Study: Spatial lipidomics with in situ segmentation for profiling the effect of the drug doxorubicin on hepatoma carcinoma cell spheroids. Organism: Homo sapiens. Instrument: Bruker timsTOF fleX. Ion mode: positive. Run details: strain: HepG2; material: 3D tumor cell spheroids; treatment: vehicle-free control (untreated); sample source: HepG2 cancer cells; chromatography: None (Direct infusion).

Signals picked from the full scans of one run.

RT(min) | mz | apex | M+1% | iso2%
13.33 | 733.548 | 4.9e3 | - | -
13.34 | 760.575 | 1.6e4 | 47 | -
13.34 | 732.544 | 1.2e4 | - | -
13.34 | 758.560 | 5.7e3 | 43 | -
13.34 | 382.821 | 5.9e3 | - | -
13.34 | 457.014 | 4.7e3 | 15 | -
13.34 | 786.591 | 7.2e3 | 49 | -
13.34 | 273.036 | 1.8e4 | 15 | -
13.35 | 496.716 | 7.1e3 | - | -
13.37 | 395.111 | 1.9e4 | 14 | 4
13.37 | 184.070 | 9.6e3 | 7 | -
13.37 | 261.084 | 5.6e3 | 10 | 6
13.37 | 273.036 | 1.3e4 | 16 | -
13.39 | 261.084 | 5.2e3 | 11 | -
13.39 | 457.014 | 5.1e3 | - | -
13.40 | 273.036 | 1.4e4 | 17 | -
13.40 | 283.057 | 5.7e3 | 30 | -
13.40 | 301.067 | 4.9e3 | - | -
13.42 | 786.591 | 6.8e3 | - | -
13.42 | 273.036 | 1.5e4 | 19 | -
13.43 | 760.575 | 1.7e4 | 47 | 16
13.43 | 732.544 | 1.6e4 | 45 | -
13.43 | 706.529 | 1.2e4 | 46 | 10
13.43 | 758.560 | 7.4e3 | 46 | -
13.43 | 786.591 | 7.2e3 | - | -
13.43 | 734.558 | 6.9e3 | 36 | -
13.47 | 782.557 | 1.1e4 | 45 | -
13.47 | 273.036 | 9.2e3 | 17 | -
13.47 | 754.526 | 7.8e3 | - | -
13.47 | 496.715 | 1.8e4 | - | -
13.47 | 382.821 | 1.7e4 | - | -
13.47 | 381.813 | 1.0e4 | - | -
13.49 | 273.036 | 1.7e4 | 18 | -
13.49 | 457.014 | 7.3e3 | - | -
13.50 | 283.066 | 6.5e3 | 10 | -
13.50 | 261.084 | 6.2e3 | 12 | -
13.50 | 395.111 | 2.3e4 | 13 | 3
13.50 | 184.070 | 1.0e4 | - | -
13.51 | 361.967 | 7.0e3 | 31 | 7
13.53 | 261.084 | 5.3e3 | - | -
13.53 | 283.057 | 7.3e3 | 26 | -
13.54 | 273.036 | 1.9e4 | 18 | -
13.54 | 433.233 | 4.7e3 | 38 | 13
13.55 | 760.575 | 1.1e4 | 48 | 13
13.55 | 786.591 | 6.4e3 | 50 | -
13.55 | 732.544 | 8.5e3 | 42 | -
13.55 | 184.070 | 2.5e4 | 6 | -
13.57 | 457.014 | 8.0e3 | 13 | -
13.57 | 754.526 | 5.4e3 | 47 | -
13.57 | 734.558 | 6.0e3 | 43 | -
13.57 | 732.544 | 1.3e4 | - | -
13.57 | 706.529 | 9.2e3 | 43 | 11
13.58 | 760.575 | 1.6e4 | 47 | -
13.58 | 273.035 | 8.8e3 | 16 | -
13.58 | 758.559 | 6.5e3 | - | -
13.58 | 733.548 | 5.9e3 | - | -
13.59 | 782.557 | 8.6e3 | - | -
13.60 | 273.035 | 1.0e4 | 17 | -
13.62 | 457.014 | 1.1e4 | - | -
13.62 | 786.591 | 7.4e3 | 50 | -
13.62 | 273.036 | 1.1e4 | 18 | -
13.63 | 457.014 | 5.3e3 | - | -
13.63 | 395.111 | 2.3e4 | 14 | 4
13.63 | 261.084 | 6.7e3 | 12 | -
13.63 | 283.066 | 5.6e3 | - | -
13.64 | 395.111 | 2.3e4 | 15 | 4
13.64 | 261.084 | 6.9e3 | 11 | 6
13.64 | 239.103 | 6.8e3 | 12 | 6
13.65 | 361.967 | 1.1e4 | 33 | 6
13.65 | 357.973 | 5.2e3 | - | -
13.65 | 247.085 | 5.0e3 | - | -
13.67 | 283.057 | 7.4e3 | 32 | -
13.67 | 273.036 | 2.3e4 | - | -
13.67 | 333.014 | 5.5e3 | 16 | -
13.67 | 381.813 | 2.7e4 | - | -
13.67 | 360.701 | 1.3e4 | - | -
13.67 | 246.806 | 1.1e4 | - | -
13.67 | 250.916 | 4.7e3 | - | -
13.68 | 732.545 | 8.4e3 | - | -
13.68 | 457.013 | 5.1e3 | 13 | -
13.68 | 273.036 | 2.7e4 | 17 | -
13.68 | 283.057 | 5.7e3 | - | -
13.68 | 361.967 | 4.7e3 | 36 | -
13.68 | 184.070 | 2.2e4 | 6 | -
13.69 | 760.575 | 1.0e4 | 43 | -
13.69 | 786.591 | 5.5e3 | 52 | -
13.69 | 457.014 | 5.2e3 | 15 | -
13.70 | 273.036 | 1.2e4 | 15 | -
13.70 | 732.545 | 9.8e3 | 45 | -
13.70 | 496.715 | 2.5e4 | - | -
13.70 | 382.821 | 1.9e4 | - | -
13.70 | 381.813 | 1.3e4 | - | -
13.70 | 495.708 | 8.8e3 | - | -
13.70 | 246.806 | 7.1e3 | - | -
13.70 | 364.811 | 6.7e3 | - | -
13.71 | 706.529 | 6.7e3 | 43 | 12
13.71 | 761.579 | 6.5e3 | 34 | 11
13.71 | 733.548 | 5.2e3 | - | -
13.73 | 457.014 | 4.7e3 | - | -
13.73 | 760.575 | 1.4e4 | - | -
